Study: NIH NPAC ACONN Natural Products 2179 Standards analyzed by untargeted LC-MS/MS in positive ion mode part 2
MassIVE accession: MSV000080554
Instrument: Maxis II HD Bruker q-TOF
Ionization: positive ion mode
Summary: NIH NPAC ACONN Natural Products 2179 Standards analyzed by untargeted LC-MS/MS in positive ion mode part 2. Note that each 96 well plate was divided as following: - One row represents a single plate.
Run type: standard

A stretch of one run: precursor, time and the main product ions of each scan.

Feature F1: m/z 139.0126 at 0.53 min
Large (> 25 %) | 97.008,78.996
Medium (5–25 %) | 122.968,88.992,79.019,109.009,115.021,104.960,99.008
Small (≤ 5 %) | 108.988,87.958,123.978,120.990,76.958,71.966,88.003,106.009,136.933,77.988,92.985,87.019,91.988

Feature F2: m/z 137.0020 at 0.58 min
Large (> 25 %) | 95.009,95.999,86.993,104.014,86.003,97.005
Medium (5–25 %) | 77.988,116.006,125.012,105.012,74.010,107.001,108.998,102.953,78.996,87.999,107.996
Small (≤ 5 %) | 101.996,114.103,108.016,90.946,93.989

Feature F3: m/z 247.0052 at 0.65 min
Large (> 25 %) | 159.008,187.003,186.928,168.992,143.983,125.001,143.010
Medium (5–25 %) | 171.904,153.893,168.916,99.004,140.996,90.903,204.940,108.913,125.974,158.981,185.004,97.010
Small (≤ 5 %) | 173.903,144.985,171.978

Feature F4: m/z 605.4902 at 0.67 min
Large (> 25 %) | 545.487,170.958,152.948
Medium (5–25 %) | 545.991,155.934,188.967,575.489,566.455,137.923,546.493,576.484,565.962,489.475,168.961
Small (≤ 5 %) | 150.952,153.995,157.933,247.935,256.968,536.976,153.006,171.961

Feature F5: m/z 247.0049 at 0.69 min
Large (> 25 %) | 159.006,187.001,143.011,171.905,143.984,186.927,140.996,125.002
Medium (5–25 %) | 168.991,153.892,168.918,108.914,171.978,125.973,160.010,90.901,189.913,118.910,188.007,109.978
Small (≤ 5 %) | 190.915,204.936

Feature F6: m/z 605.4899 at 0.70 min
Large (> 25 %) | 170.959,545.490,152.948,545.991,575.486
Medium (5–25 %) | 188.969,546.490,155.937,566.491,95.010,565.964,321.928,173.937,247.930,536.479,153.007,488.506,168.963,150.948
Small (≤ 5 %) | 137.922,246.923,453.960

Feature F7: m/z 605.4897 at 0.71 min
Large (> 25 %) | 545.487,170.956,152.944
Medium (5–25 %) | 545.993,247.932,565.969,173.942,566.966,155.932,153.948,536.487,188.968,575.488,575.996,137.920,172.954,321.926,168.964,169.960,453.951
Small (≤ 5 %) | 544.495,175.991

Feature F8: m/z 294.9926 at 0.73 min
Large (> 25 %) | 234.987,174.985
Medium (5–25 %) | 216.978,156.974,79.020,160.006,191.975,236.988,95.049,236.970,150.946,105.038,138.966,197.949,175.947
Small (≤ 5 %) | 181.009,277.078,143.004,232.934,235.996,267.054,154.938

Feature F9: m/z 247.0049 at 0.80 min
Large (> 25 %) | 159.007,186.928,143.011,187.004,143.983,171.905,168.992,153.891
Medium (5–25 %) | 140.995,168.916,125.000,189.917,204.937,185.009,90.901,125.973
Small (≤ 5 %) | 144.018,108.917,126.927,123.000,105.048,142.980

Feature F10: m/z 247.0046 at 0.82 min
Large (> 25 %) | 159.006,187.002,171.905,186.928,143.012,143.983,168.990,168.916
Medium (5–25 %) | 125.000,153.896,140.992,189.916,90.903,125.974,204.936,160.008,108.910
Small (≤ 5 %) | 142.972,118.064,126.924,110.909,144.049

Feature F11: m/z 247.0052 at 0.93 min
Large (> 25 %) | 159.007,186.928,187.001,171.904,143.013,143.983,125.002,153.892,168.917,168.992
Medium (5–25 %) | 140.994,90.901,108.913,189.917,161.012,125.973,185.005,204.937,128.980,78.995
Small (≤ 5 %) | 117.014,166.994

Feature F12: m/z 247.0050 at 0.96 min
Large (> 25 %) | 159.007,187.001,186.929,171.905,143.983,168.991,153.895,125.000,168.917,143.012
Medium (5–25 %) | 189.918,90.904,140.997,142.978,97.007,157.010,167.001,161.007
Small (≤ 5 %) | 152.893,109.029,155.891,78.997

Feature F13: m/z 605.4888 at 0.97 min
Large (> 25 %) | 170.957,545.490,152.949,545.986,155.934
Medium (5–25 %) | 137.924,575.488,188.970,565.955,544.498,172.957,566.486,173.950,247.933,321.928,153.014,527.476,555.473,489.994,566.448,536.487
Small (≤ 5 %) | 256.960

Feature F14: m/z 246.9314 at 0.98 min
Large (> 25 %) | 159.006,187.002,143.012,171.903,186.929,168.917,143.982,153.895
Medium (5–25 %) | 168.992,189.916,125.001,204.944,140.998,186.962,90.903,171.977,187.926,108.917,141.020
Small (≤ 5 %) | 100.955,99.002,126.928

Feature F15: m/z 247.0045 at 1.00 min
Large (> 25 %) | 159.007,186.928,171.904,143.012,187.002,143.983,168.990,153.895,125.003,168.918,140.995
Medium (5–25 %) | 189.914,108.914,126.923,125.973,171.979,157.013,166.992,188.906,219.009,92.900,153.867

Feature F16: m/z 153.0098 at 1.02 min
Large (> 25 %) | 97.007,78.997,140.981,101.012,141.014
Medium (5–25 %) | 123.008,110.017,118.018,104.995,79.019,90.981,109.008,108.991,141.987,132.016,115.017,100.996,88.992
Small (≤ 5 %) | 74.931,104.957,142.994,108.047

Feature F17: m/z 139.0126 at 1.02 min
Large (> 25 %) | 97.008
Medium (5–25 %) | 78.996,79.021,88.991,104.961,109.010,122.970,90.981,88.001
Small (≤ 5 %) | 123.978,118.016,125.952,89.065,105.980,101.003,104.995,108.990,125.970,87.984,85.959,93.981,92.982

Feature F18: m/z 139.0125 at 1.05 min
Large (> 25 %) | 97.008,78.998
Medium (5–25 %) | 122.968,88.991,101.999,109.010,106.011
Small (≤ 5 %) | 79.967,132.968,120.987,123.977,96.008,90.979,95.004,125.955,79.020,88.962,105.966,87.997,86.991,135.938,78.977

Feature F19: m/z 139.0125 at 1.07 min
Large (> 25 %) | 97.007
Medium (5–25 %) | 78.995,122.971,88.990,79.023,105.966,78.980,129.967,109.011,120.992,125.012
Small (≤ 5 %) | 95.997,97.998,86.997,123.973,104.957,100.012,135.938,126.983,78.968,106.010,92.990

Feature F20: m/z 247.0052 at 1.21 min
Large (> 25 %) | 187.001,159.007,186.927,143.010,168.994,171.904,168.915,143.982,153.894
Medium (5–25 %) | 90.903,189.917,125.004,140.997,108.916,204.936,126.927,97.007,172.903,127.986
Small (≤ 5 %) | 149.014,166.997,169.982

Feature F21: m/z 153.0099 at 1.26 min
Large (> 25 %) | 97.007,78.996,101.014,141.016,123.008,109.011,140.982,104.995,141.984,110.019
Medium (5–25 %) | 108.990,118.016,88.992,125.004,90.978,132.014,100.006,104.951,120.990,136.937,72.937,143.964

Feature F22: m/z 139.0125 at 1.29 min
Large (> 25 %) | 97.008
Medium (5–25 %) | 78.996,122.970,108.989,125.956,79.016,88.990,127.972,99.002,87.990,109.011
Small (≤ 5 %) | 110.006,98.967,95.999,74.012,88.967,107.948,76.964,132.966,101.992,90.979,79.982

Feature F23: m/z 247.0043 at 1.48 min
Large (> 25 %) | 159.006,187.002,186.929,143.011,171.903,168.990,140.996
Medium (5–25 %) | 125.003,153.894,168.918,143.985,90.904,185.007,161.996,189.916,188.009,139.000,108.916,142.982,142.164,157.008,79.020

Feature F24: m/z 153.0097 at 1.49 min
Large (> 25 %) | 97.007,140.981,78.996,123.004
Medium (5–25 %) | 101.013,110.021,141.987,141.017,118.015,139.001,122.971,132.016,106.973,142.992,79.022,110.001,108.988,104.994,88.966,88.990,109.009
Small (≤ 5 %) | 92.009

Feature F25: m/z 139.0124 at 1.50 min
Large (> 25 %) | 97.007,78.997
Medium (5–25 %) | 122.970,123.975,88.991,79.018,109.009,94.972,104.956,104.920,96.006,110.007,69.980,95.009
Small (≤ 5 %) | 115.025,99.002,119.001,112.000,100.072,86.002,98.066,77.041

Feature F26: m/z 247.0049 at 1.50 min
Large (> 25 %) | 187.001,159.008,153.894,143.983,186.929,168.989,143.012,171.904,140.996,168.917
Medium (5–25 %) | 125.001,141.017,189.917,90.900,118.909,166.994,185.005,97.008,78.992,107.083
Small (≤ 5 %) | 144.987,99.000

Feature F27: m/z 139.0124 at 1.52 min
Large (> 25 %) | 97.007,78.995
Medium (5–25 %) | 122.968,99.007,79.022,123.979,115.014,95.009,108.989,118.017
Small (≤ 5 %) | 95.997,90.981,88.990,126.999,110.986,86.993,78.968,109.011,88.961,134.955,94.971,104.948

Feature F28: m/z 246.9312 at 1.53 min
Large (> 25 %) | 159.006,186.928,171.902,187.002,168.917,153.895,143.011,143.981
Medium (5–25 %) | 125.003,90.903,140.996,168.992,189.914,108.912,109.978,125.971,124.964,157.014,117.926,204.936,87.905,161.008

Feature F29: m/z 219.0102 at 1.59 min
Large (> 25 %) | 159.009,143.983
Medium (5–25 %) | 158.953,97.008,99.005,72.939,219.010,161.002,122.983,138.976,104.017,88.001,140.998,157.013,156.936,134.959,128.006,90.980,89.941
Small (≤ 5 %) | 178.913,142.990,110.998

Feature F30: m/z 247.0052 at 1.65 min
Large (> 25 %) | 159.007,187.001,186.927,143.010,168.991,171.903,153.894,168.919,143.982,90.903,189.913
Medium (5–25 %) | 140.998,125.000,97.007,204.941,109.976,161.993,108.915,188.926,146.941
Small (≤ 5 %) | 99.003,126.922

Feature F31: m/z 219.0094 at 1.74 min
Large (> 25 %) | 159.006,143.984,99.003,158.952
Medium (5–25 %) | 140.995,97.007,143.933,125.972,157.010,213.001,161.072,181.025,160.010,127.888,144.018,153.926,78.996,219.008,152.968,178.980,110.989,201.004

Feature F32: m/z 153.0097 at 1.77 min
Large (> 25 %) | 97.007,140.980,78.996
Medium (5–25 %) | 118.015,110.019,101.011,108.990,141.015,123.009,122.971,141.988,104.996,139.001,109.011,88.993,100.006
Small (≤ 5 %) | 104.953,124.008,142.995,132.015,123.980,106.974

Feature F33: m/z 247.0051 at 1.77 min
Large (> 25 %) | 159.006,186.929,171.904,187.002,143.012,168.917
Medium (5–25 %) | 125.001,143.985,90.904,168.990,153.895,189.916,185.008,140.995,204.939,125.970,144.011
Small (≤ 5 %) | 108.913,96.046,139.001,159.969,120.105

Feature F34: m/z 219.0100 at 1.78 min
Large (> 25 %) | 159.007,143.983
Medium (5–25 %) | 219.011,140.997,158.953,97.007,138.998,176.982,92.994,125.978,108.010,152.969,159.081,95.010,143.930,79.021,162.000,103.039,123.979,196.946
Small (≤ 5 %) | 110.990,147.000

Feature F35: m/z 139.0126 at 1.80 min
Large (> 25 %) | 97.007,78.997
Medium (5–25 %) | 122.970,88.995,124.965,99.005,118.014,109.011,117.018
Small (≤ 5 %) | 79.019,104.956,90.978,79.987,80.024,104.011,99.999,132.967,101.997,110.993,120.992,123.976,103.999

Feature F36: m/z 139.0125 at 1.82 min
Large (> 25 %) | 97.008,78.997
Medium (5–25 %) | 120.991,99.003,122.971,79.019,80.991,123.976,88.993,115.017,108.987,117.007,106.002,104.959,124.981
Small (≤ 5 %) | 124.964,77.989,70.957,109.959,135.954,96.933,98.002

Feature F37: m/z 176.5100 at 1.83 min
Large (> 25 %) | 95.009,104.014,116.005,86.003
Medium (5–25 %) | 96.001,125.011,146.007,86.994,76.998
Small (≤ 5 %) | 77.988,105.013,107.001,108.997,87.998,137.002,116.995,117.003,99.007,109.986,107.989,117.998,126.010

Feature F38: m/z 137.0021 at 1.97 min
Large (> 25 %) | 95.010,95.998,86.992,104.014
Medium (5–25 %) | 86.002,77.987,87.994,116.009,125.010,109.986
Small (≤ 5 %) | 116.994,119.919,76.992,113.018,71.007,93.091,117.999,74.011,96.030,100.001,86.909,107.972

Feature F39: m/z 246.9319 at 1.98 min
Large (> 25 %) | 159.007,171.905,186.929,187.002,143.011,153.893,143.984,90.902
Medium (5–25 %) | 204.939,168.918,189.914,125.001,97.004,168.992,109.980,140.993,108.913,187.927,157.013,126.926,141.019
Small (≤ 5 %) | 142.989

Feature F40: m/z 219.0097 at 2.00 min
Large (> 25 %) | 159.007
Medium (5–25 %) | 140.994,143.982,219.006,158.957,134.957,143.928,201.003,152.970,125.972
Small (≤ 5 %) | 107.077,116.008,80.994,70.959,96.012,99.006,79.015,87.927,101.929,161.062,168.962,160.004

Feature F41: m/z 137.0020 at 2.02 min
Large (> 25 %) | 95.010,86.993,95.998,104.015
Medium (5–25 %) | 77.988,116.005,86.003,125.011,97.003,118.945,108.009,102.000,121.848
Small (≤ 5 %) | 71.009,100.942,92.911,109.990,72.990,78.005,72.937,93.997,91.987

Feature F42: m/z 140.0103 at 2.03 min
Large (> 25 %) | 97.007,99.004
Medium (5–25 %) | 115.017,106.952,80.994,88.993,85.965,98.989,78.996,78.957,123.979,108.996,96.955,79.020,117.013,125.973,104.956,122.006,97.121,90.978

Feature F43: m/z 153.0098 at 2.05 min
Large (> 25 %) | 97.006,123.010,78.996,101.013,118.016,104.994
Medium (5–25 %) | 110.019,140.978,141.018,109.010,141.988,108.993,90.977,139.001,122.969,79.022,150.964,88.964,122.956,114.006,104.936,78.948

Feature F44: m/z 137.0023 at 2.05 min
Large (> 25 %) | 95.998,86.993,95.008,104.014,86.004
Medium (5–25 %) | 77.985,116.006,76.998,118.992,87.930
Small (≤ 5 %) | 87.997,95.126,125.009,73.975,108.008,108.965,109.984,111.002,78.993,107.990,106.012,94.924

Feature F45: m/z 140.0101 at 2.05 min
Large (> 25 %) | 97.007,99.003
Medium (5–25 %) | 78.996,101.995,115.017,124.959,80.992,79.021,88.993,122.984,90.982,126.983,87.922,110.010,109.986,108.990,125.962
Small (≤ 5 %) | 104.955,117.011,120.987

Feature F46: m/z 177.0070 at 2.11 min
Large (> 25 %) | 95.009,104.014,96.006,86.003
Medium (5–25 %) | 116.005,117.003,86.995,97.007,76.996,147.004,91.054,118.000,87.997,126.008,105.011,146.006
Small (≤ 5 %) | 108.991,125.010,86.050,106.009,174.986,94.983

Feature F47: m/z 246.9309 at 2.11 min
Large (> 25 %) | 159.007,186.928,171.903,187.002,168.917,153.894,143.012,143.983,189.913,140.996
Medium (5–25 %) | 90.904,108.913,125.001,168.991,204.939,126.924,87.906,169.919,118.908,185.007,99.004
Small (≤ 5 %) | 126.001

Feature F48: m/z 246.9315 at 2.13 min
Large (> 25 %) | 186.929,159.008,171.905,187.003,143.012,153.893,143.985,168.917,90.903,168.993
Medium (5–25 %) | 125.001,189.913,108.914,140.995,99.007,204.939,105.056
Small (≤ 5 %) | 97.007,187.931,209.947,123.011,125.975

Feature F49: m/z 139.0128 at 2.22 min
Large (> 25 %) | 97.007,78.995
Medium (5–25 %) | 118.015,76.964,88.995,101.994,97.996,99.003,79.021,115.019,123.977,77.988,96.001,108.989
Small (≤ 5 %) | 100.992,122.968,103.989,86.991,104.015,110.009,91.988,127.956

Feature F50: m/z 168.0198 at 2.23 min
Large (> 25 %) | 101.998,100.001,108.017,109.007,138.018,110.009,101.005
Medium (5–25 %) | 138.991,111.002,152.000,92.994,120.980,88.008,91.986,90.997,137.007,99.014,102.996,108.990,139.013,79.017,87.020

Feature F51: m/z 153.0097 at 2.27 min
Large (> 25 %) | 97.007,140.980
Medium (5–25 %) | 78.996,110.020,141.016,104.995,123.008,118.019,141.987,122.970,90.979,101.014,109.011
Small (≤ 5 %) | 74.931,142.995,88.951,122.991,139.000,88.990,123.976,115.019,101.138

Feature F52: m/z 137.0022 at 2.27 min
Large (> 25 %) | 95.999,95.009,104.014,86.992,86.003,77.987
Medium (5–25 %) | 116.005,125.011,76.997,87.924,118.947,78.014
Small (≤ 5 %) | 83.017,99.001,86.958,71.007,105.018,108.993,88.042,79.023,71.929,97.003

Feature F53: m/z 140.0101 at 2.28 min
Large (> 25 %) | 97.008,78.995,80.995,99.006,124.964
Medium (5–25 %) | 117.016,96.989,102.003,106.953,84.014,88.992,118.017,136.955,99.116,108.935,125.972

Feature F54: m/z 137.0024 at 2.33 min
Large (> 25 %) | 95.009,86.993,95.998,86.004,104.014,77.987
Medium (5–25 %) | 116.006,97.005,78.993,76.997,108.009,105.004,87.993,125.011,87.929
Small (≤ 5 %) | 96.110,86.897,99.006,100.990,94.988,69.990,85.934

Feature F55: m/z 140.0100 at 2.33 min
Large (> 25 %) | 97.009,78.997,99.000
Medium (5–25 %) | 88.992,110.008,80.996,132.005,117.014,107.978,122.943,124.966,87.985,101.992
Small (≤ 5 %) | 90.984

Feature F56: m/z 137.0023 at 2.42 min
Large (> 25 %) | 95.999,95.009,86.992,104.013,77.988
Medium (5–25 %) | 116.006,86.002,125.010,78.992,76.999,74.014,108.012,96.999,88.001,72.941
Small (≤ 5 %) | 95.082,93.017,105.005,109.004,98.986,116.996,102.018

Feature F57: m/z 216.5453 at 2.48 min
Large (> 25 %) | 95.008,79.020,157.014,96.004,140.002,97.007,125.010,104.013,147.012,200.023,206.012,141.989,118.005,212.023,126.020,138.026,138.057,150.055,164.002,174.043
Medium (5–25 %) | 156.034,86.003

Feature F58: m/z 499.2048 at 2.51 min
Large (> 25 %) | 260.090,262.105
Medium (5–25 %) | 261.096,142.050,240.124,163.021
Small (≤ 5 %) | 216.013,421.098,309.052,241.130,439.113,204.020,186.011,222.041,124.047,198.011,306.046,107.088,218.982,385.168,463.142,378.671

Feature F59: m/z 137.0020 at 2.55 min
Large (> 25 %) | 95.009,95.999,86.993,104.014,86.005
Medium (5–25 %) | 77.986,116.004,87.926
Small (≤ 5 %) | 108.014,125.013,125.100,103.993,102.949,76.998,99.039,118.946,108.996,91.001,119.999,106.998,95.886,91.977

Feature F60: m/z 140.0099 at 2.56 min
Large (> 25 %) | 97.007,99.003,78.996
Medium (5–25 %) | 125.001,124.966,115.018,120.023,119.015,129.967,109.976,133.991,80.992,120.984,125.959,93.980,92.975,88.995,122.968,126.978,108.967
Small (≤ 5 %) | 110.007,109.022

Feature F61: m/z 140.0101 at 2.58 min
Large (> 25 %) | 97.006,99.004,124.964,101.992,78.996
Medium (5–25 %) | 110.010,80.994,88.991,125.972,78.957,122.969,113.018,76.963,109.010,127.948,127.974,105.999,135.026,77.013,117.010
Small (≤ 5 %) | 124.998,110.949

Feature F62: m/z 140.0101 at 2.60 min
Large (> 25 %) | 97.008,99.004,124.967
Medium (5–25 %) | 101.994,78.998,110.005,86.992,80.993,76.942,125.974,106.963,127.975,80.026,127.954,125.002
Small (≤ 5 %) | 122.982,93.988

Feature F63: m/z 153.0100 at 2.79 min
Large (> 25 %) | 97.007,78.998,141.016
Medium (5–25 %) | 123.007,140.977,79.018,109.011,90.950,90.982,150.956,99.013,139.001,110.060,133.013,104.996,120.987,132.013,108.990,88.013,107.983,118.014,88.994
